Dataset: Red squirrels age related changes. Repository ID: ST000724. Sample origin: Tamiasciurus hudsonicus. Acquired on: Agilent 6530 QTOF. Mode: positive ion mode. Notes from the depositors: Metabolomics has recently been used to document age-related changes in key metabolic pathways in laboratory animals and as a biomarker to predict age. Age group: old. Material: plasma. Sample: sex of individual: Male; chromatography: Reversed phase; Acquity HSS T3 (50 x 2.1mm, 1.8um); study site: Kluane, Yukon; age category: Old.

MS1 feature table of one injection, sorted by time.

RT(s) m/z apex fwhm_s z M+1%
525 225.111 8.6e3 6 1 15
525 143.054 5.1e3 5 - -
526 228.064 1.1e4 5 1 20
526 131.050 1.1e4 6 1 15
526 206.082 1.2e4 5 - -
526 183.100 4.6e3 8 - -
527 223.095 1.6e4 5 - -
527 201.112 5.2e3 5 1 16
528 313.109 7.7e3 4 1 23
528 335.090 6.5e3 5 1 24
529 256.190 3.5e3 5 - -
531 243.121 3.5e3 6 - -
532 437.237 1.9e4 4 1 22
532 432.282 7.8e3 4 1 21
532 415.254 5.6e3 4 - -
532 142.964 3.3e3 7 - -
533 241.106 4.6e3 9 1 18
535 269.149 7.8e3 4 - -
543 388.234 1.1e4 5 1 30
543 183.100 9.6e3 5 - -
543 143.107 6.2e3 6 1 12
543 125.096 5.6e3 5 - -
544 285.149 2.0e4 5 1 23
544 366.192 1.9e4 5 1 23
544 269.137 1.5e4 4 1 16
544 719.304 9.7e3 4 1 44
544 241.158 8.8e3 5 1 22
544 349.166 4.2e3 5 1 26
544 205.568 3.2e3 4 - -
544 345.170 3.1e3 5 - -
544 225.114 2.9e3 8 - -
545 235.088 6.9e3 5 2 31
549 192.066 3.9e3 6 - -
550 197.082 3.3e3 2 - -
552 225.111 3.1e3 6 - -
560 197.079 3.0e3 5 - -
562 193.083 3.2e3 9 - -
566 212.093 4.7e3 3 - -
567 311.083 7.2e3 5 - -
568 269.137 3.3e3 8 1 17
